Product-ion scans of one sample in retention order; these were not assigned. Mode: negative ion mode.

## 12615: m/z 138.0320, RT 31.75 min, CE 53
++++ over 50%: m/z 62.0408,72.9884,91.9732,96.0708,101.9892

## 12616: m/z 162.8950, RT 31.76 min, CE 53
++++ over 50%: m/z 57.5090,78.4019,80.5215,111.3705

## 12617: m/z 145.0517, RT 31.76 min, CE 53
++++ over 50%: m/z 52.1507,53.2892,58.3569,60.2564,61.2799,64.9572,79.3415

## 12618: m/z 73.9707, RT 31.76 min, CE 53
++++ over 50%: m/z 50.9886

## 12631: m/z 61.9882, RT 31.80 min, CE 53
++++ over 50%: m/z 61.9883

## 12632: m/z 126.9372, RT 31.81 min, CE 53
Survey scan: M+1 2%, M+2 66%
+++ 20 to 50%: m/z 53.9987,75.9379,84.0722
++++ over 50%: m/z 82.9465

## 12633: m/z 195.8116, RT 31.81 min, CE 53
+++ 20 to 50%: m/z 84.5177,100.6427,102.8235,177.0546,188.7705
++++ over 50%: m/z 160.8435

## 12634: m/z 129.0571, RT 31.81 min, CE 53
++++ over 50%: m/z 51.5884,53.1760,55.9413,77.0006

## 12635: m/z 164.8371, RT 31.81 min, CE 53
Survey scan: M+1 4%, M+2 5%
++++ over 50%: m/z 60.9068,67.0429,75.7478,90.6282,131.0110,162.4510

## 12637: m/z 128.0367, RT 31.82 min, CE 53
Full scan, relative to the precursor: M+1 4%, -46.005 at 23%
++++ over 50%: m/z 52.6009,56.2308,57.6529,65.8333,68.0326,69.8112,91.9772,113.0471

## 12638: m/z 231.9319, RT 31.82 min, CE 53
++++ over 50%: m/z 51.8055,52.3612,56.7052,61.9883,69.5453,73.6957,218.9884

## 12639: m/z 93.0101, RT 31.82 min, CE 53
++++ over 50%: m/z 55.6548,59.5231,70.2640,71.1405,78.8428,93.0102

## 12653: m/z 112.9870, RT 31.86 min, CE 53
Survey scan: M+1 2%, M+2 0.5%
++ 5 to 20%: m/z 51.9765,64.9711,79.9625
++++ over 50%: m/z 68.9958

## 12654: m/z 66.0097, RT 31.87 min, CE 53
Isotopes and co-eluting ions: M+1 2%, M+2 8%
+ up to 5%: m/z 55.0102,59.3769,62.9849
++++ over 50%: m/z 66.0097

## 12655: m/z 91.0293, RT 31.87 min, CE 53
++++ over 50%: m/z 56.6289,60.4193,69.2106

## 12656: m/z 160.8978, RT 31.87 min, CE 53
++++ over 50%: m/z 55.9908,98.8743,110.0556

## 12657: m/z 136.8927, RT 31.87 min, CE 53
+++ 20 to 50%: m/z 72.3096,74.2004,92.7031,99.8081
++++ over 50%: m/z 93.0353,136.8928

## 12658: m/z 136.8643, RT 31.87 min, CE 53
++++ over 50%: m/z 57.6485,93.0355,115.7683,128.7674,136.8640

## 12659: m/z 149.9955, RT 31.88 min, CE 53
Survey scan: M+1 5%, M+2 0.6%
++++ over 50%: m/z 60.2428,68.6299,75.2463,97.3818,98.0615,105.2069,143.4939

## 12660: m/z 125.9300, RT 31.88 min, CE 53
++++ over 50%: m/z 52.3787,65.4651,88.7625

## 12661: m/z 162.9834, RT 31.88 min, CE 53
++++ over 50%: m/z 61.9883,91.9740,104.9952,117.1084

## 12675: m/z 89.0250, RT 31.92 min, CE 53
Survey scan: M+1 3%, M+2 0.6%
+ up to 5%: m/z 71.0138,82.0926
++++ over 50%: m/z 89.0249

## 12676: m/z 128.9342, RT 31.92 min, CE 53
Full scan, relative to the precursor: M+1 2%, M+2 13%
+++ 20 to 50%: m/z 63.4653,72.4455
++++ over 50%: m/z 56.1120,84.9438,96.6257

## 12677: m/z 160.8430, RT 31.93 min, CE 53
+++ 20 to 50%: m/z 59.4600
++++ over 50%: m/z 73.0715,77.2839,111.3043,122.2882,160.8435

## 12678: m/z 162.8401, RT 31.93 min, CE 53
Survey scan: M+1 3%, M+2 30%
+++ 20 to 50%: m/z 51.2597,68.1771,80.5804,94.0215,96.4517,110.1883
++++ over 50%: m/z 61.9883,162.8402

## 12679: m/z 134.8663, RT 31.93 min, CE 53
+++ 20 to 50%: m/z 62.0660
++++ over 50%: m/z 99.9267,134.8667

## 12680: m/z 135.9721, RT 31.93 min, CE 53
++++ over 50%: m/z 62.7853,77.2868,83.2064,83.3945,91.9744,132.3412,132.3507

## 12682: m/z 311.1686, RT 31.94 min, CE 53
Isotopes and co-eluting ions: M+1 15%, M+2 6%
+++ 20 to 50%: m/z 90.0078,119.9017
++++ over 50%: m/z 119.0516,183.0123,311.1677

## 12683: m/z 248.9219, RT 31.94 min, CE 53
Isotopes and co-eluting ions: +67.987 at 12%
++++ over 50%: m/z 53.7986,83.6049,121.7390,202.8789

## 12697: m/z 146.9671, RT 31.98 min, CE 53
+ up to 5%: m/z 92.9415,108.9753
++++ over 50%: m/z 61.9882

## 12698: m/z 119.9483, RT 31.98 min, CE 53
++ 5 to 20%: m/z 54.1012,69.7356,82.1493,82.7003,113.9252
++++ over 50%: m/z 61.9883

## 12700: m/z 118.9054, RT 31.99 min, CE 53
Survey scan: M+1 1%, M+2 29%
++++ over 50%: m/z 68.8232,71.6447,84.0366,100.0673,105.4764,109.1267

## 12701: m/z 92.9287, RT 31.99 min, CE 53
++++ over 50%: m/z 53.0653,64.0065,92.9290

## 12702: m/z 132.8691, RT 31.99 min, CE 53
+++ 20 to 50%: m/z 58.7713,58.9252,82.5797,89.7724,112.5514,126.0061
++++ over 50%: m/z 132.8690

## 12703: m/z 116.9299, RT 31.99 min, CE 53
++ 5 to 20%: m/z 51.6397,58.5305,61.5548,82.2265,111.2233
+++ 20 to 50%: m/z 115.2009
++++ over 50%: m/z 99.9268,116.9299

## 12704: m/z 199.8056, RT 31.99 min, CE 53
++++ over 50%: m/z 52.4971,64.9984,71.4764,71.8012,103.9058,127.6448,128.2244,162.8413

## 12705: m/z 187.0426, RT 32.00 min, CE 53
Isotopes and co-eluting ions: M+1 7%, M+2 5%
+++ 20 to 50%: m/z 112.9375
++++ over 50%: m/z 91.9749,101.0937,115.0225,187.0420

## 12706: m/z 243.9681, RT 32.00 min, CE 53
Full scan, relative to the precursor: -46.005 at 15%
+++ 20 to 50%: m/z 54.0077,135.9383
++++ over 50%: m/z 61.9884,99.9268,176.1709

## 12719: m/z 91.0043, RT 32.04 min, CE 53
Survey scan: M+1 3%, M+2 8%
++++ over 50%: m/z 52.6175,60.7723,61.2294,61.6065,64.0625,72.1687,77.9234

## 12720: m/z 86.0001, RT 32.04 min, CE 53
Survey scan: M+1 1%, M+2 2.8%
++++ over 50%: m/z 61.2594,64.6750,68.9948

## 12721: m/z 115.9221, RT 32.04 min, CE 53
++++ over 50%: m/z 51.8394,57.4011,61.8095,66.6917,70.1665,72.0546,79.5647,94.3948,102.0817

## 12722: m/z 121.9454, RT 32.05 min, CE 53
++ 5 to 20%: m/z 63.4442,78.1748,92.1282
++++ over 50%: m/z 61.9883

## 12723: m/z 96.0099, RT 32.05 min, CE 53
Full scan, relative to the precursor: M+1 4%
++++ over 50%: m/z 50.0033,51.2972,68.0142,77.9231,79.4341

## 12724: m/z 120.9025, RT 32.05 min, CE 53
++++ over 50%: m/z 55.1852,70.9610,81.9833,91.9735

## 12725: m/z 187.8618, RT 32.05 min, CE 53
++++ over 50%: m/z 51.8643,70.2545,70.4162,74.2332,78.9143,88.4672,91.5216,114.8501

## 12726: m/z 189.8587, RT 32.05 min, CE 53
++++ over 50%: m/z 85.8913,91.0301,182.2036,188.0165

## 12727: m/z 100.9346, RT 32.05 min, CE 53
++++ over 50%: m/z 54.6139,56.3473,59.0185,62.9407,82.4057

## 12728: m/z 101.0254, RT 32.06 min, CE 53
++++ over 50%: m/z 69.8966,70.8212

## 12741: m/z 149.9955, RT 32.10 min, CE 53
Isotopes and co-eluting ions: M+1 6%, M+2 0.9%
++++ over 50%: m/z 53.8848,56.7600,59.6807,75.3383,111.6234,131.6579,136.2515,143.1287

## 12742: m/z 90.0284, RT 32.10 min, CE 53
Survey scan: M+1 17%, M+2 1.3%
+++ 20 to 50%: m/z 62.5713,68.1327,74.3934
++++ over 50%: m/z 90.0286

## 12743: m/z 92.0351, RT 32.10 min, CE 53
+++ 20 to 50%: m/z 52.6238,58.8666,65.9893,88.6907
++++ over 50%: m/z 92.0352

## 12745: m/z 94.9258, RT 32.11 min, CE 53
++++ over 50%: m/z 51.6896,55.2677,60.7487,62.9625,68.3326,68.3363,69.1364,81.4953,81.6617,91.9717

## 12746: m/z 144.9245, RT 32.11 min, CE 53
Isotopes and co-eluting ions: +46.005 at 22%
++++ over 50%: m/z 50.9914,52.2619,60.2217,60.4006,63.2591,64.9896,90.7887,103.2458,115.4048,123.9185,137.5046

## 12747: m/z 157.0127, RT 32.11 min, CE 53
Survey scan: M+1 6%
++++ over 50%: m/z 62.5791,68.9599,73.4620,79.7688,88.8829,89.0254,142.2952

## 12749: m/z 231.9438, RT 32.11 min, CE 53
++++ over 50%: m/z 61.0589,61.9882,88.8805,104.0694,119.8362,145.0368

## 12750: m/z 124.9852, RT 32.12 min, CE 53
++++ over 50%: m/z 51.7841,53.4241,53.4742,53.6329,61.6702,61.9885,65.5672,75.0603,118.7168,122.3700

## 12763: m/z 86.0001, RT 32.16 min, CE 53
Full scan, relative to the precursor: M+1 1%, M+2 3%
+++ 20 to 50%: m/z 52.5409,73.6741
++++ over 50%: m/z 86.0003

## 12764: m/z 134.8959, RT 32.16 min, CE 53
+++ 20 to 50%: m/z 54.5383,89.4457,94.5295,109.9472
++++ over 50%: m/z 134.8960

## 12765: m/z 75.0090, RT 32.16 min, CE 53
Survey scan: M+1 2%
++++ over 50%: m/z 53.0689,53.5959,53.7389,61.4878,65.8466,72.4474,75.0093

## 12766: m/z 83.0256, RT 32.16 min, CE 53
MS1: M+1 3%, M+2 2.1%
+++ 20 to 50%: m/z 51.2601,52.4635,57.7603,62.6721
++++ over 50%: m/z 83.0254

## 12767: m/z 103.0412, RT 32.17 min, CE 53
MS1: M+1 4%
++++ over 50%: m/z 50.3741,52.7309,55.8788,95.6616,103.0405

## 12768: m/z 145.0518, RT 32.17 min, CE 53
++++ over 50%: m/z 50.6857,52.7574,70.4986,81.3851,82.0571,99.9641,125.8459

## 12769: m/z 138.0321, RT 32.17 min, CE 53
++++ over 50%: m/z 50.1388,60.0092,68.0745,95.4975,95.8454,119.6060

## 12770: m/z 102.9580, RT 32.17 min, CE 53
++++ over 50%: m/z 53.2926,53.9569,56.4443,62.3263,66.5500,67.1890,68.4400,78.9085

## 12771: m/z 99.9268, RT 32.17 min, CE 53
++++ over 50%: m/z 52.5309,53.9427,56.1604,86.8818

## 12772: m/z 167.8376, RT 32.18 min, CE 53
++++ over 50%: m/z 50.7511,77.7928,91.9749,108.4643,132.8687,160.8624

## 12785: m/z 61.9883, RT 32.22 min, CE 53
++++ over 50%: m/z 61.9883

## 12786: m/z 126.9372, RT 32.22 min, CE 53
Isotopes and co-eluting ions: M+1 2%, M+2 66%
+++ 20 to 50%: m/z 101.8815
++++ over 50%: m/z 82.9465,102.0159,125.0368

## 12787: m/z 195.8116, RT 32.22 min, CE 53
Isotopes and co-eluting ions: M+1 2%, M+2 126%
++ 5 to 20%: m/z 52.8872,55.1344,63.0993,68.2696,117.1875,129.4901,167.8841
+++ 20 to 50%: m/z 87.6351,146.4240,195.8115
++++ over 50%: m/z 160.8427

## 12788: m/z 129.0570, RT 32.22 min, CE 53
++++ over 50%: m/z 58.0619,63.0223,72.0623,82.9769,112.8507

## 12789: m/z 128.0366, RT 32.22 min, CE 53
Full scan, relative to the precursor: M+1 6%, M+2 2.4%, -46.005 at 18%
++++ over 50%: m/z 82.1494,86.0788,98.5042,128.0366

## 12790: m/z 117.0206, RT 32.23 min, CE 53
++ 5 to 20%: m/z 65.0213
+++ 20 to 50%: m/z 73.0297
++++ over 50%: m/z 99.9270

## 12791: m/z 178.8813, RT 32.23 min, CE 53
++++ over 50%: m/z 56.5132,57.9757,73.1376,104.3105

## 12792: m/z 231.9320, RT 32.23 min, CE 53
+++ 20 to 50%: m/z 71.0605,94.0914
++++ over 50%: m/z 61.9883,185.2364

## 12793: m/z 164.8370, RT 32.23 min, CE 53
++++ over 50%: m/z 72.6689,147.0831,154.8436,164.8375

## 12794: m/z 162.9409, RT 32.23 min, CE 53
++++ over 50%: m/z 91.9751,132.9520,145.1023

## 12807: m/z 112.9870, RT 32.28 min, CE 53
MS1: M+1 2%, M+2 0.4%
++ 5 to 20%: m/z 53.1694,59.6802,79.4067
++++ over 50%: m/z 68.9958

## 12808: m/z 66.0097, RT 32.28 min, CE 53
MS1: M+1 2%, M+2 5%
+ up to 5%: m/z 56.0283
++ 5 to 20%: m/z 59.7887
++++ over 50%: m/z 66.0097

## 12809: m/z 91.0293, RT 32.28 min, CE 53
++++ over 50%: m/z 66.1827,67.0211,71.0495,76.2902,89.4233,91.0297

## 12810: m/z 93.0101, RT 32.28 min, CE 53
+++ 20 to 50%: m/z 67.0877
++++ over 50%: m/z 65.0145,88.9566,93.0104

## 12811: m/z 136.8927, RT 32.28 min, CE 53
+++ 20 to 50%: m/z 65.9902
++++ over 50%: m/z 93.0354,136.8925

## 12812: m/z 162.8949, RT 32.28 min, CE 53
+++ 20 to 50%: m/z 53.9936,57.2194,62.6716,84.5790,84.5863,103.3463
++++ over 50%: m/z 59.2016,61.9882

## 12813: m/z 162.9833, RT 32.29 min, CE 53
++++ over 50%: m/z 60.9798,61.9883,62.0013,91.9978,141.8839

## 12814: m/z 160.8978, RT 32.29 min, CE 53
++++ over 50%: m/z 51.0200,62.8727,63.7971,75.6938,77.8417,77.8649,79.7665,108.3032,156.2133

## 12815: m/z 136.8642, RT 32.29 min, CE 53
++++ over 50%: m/z 91.9746,93.0352,136.8641

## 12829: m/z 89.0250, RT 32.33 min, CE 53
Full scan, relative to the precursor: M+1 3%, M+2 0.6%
+ up to 5%: m/z 71.0139,87.0094
++++ over 50%: m/z 89.0251

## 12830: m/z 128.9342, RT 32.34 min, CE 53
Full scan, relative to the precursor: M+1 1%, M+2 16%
+++ 20 to 50%: m/z 51.7261,103.4302
++++ over 50%: m/z 71.4042,79.1178,84.9437

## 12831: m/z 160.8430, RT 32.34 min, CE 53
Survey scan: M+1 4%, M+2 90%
+++ 20 to 50%: m/z 51.3607,54.2892,56.2449,58.3797,64.4753,91.9742,125.1705
++++ over 50%: m/z 160.8430

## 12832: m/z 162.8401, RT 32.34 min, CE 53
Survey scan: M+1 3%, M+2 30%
+++ 20 to 50%: m/z 62.0587,65.3928,73.4245,73.5173,89.3704,100.1420,102.9405
++++ over 50%: m/z 162.8403

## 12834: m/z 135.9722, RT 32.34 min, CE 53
++++ over 50%: m/z 52.4586,57.6903,74.1320,81.5572,89.1839,91.9753,113.2486,113.8879,127.1284

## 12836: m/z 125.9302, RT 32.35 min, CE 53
++++ over 50%: m/z 61.6639,77.8600,90.3422,91.9751,104.5268,114.3642,114.6424,118.6181

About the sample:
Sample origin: Rattus norvegicus
Mass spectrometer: Thermo Q Exactive Orbitrap
Sample: dose: 15 mg/kg/day; material: serum; treatment: fluoxetine; health: control (group housed); time: 3 weeks treatment; chromatography: HILIC; SeQuant ZIC-HILIC (150 x 2.1mm,5um)
Title: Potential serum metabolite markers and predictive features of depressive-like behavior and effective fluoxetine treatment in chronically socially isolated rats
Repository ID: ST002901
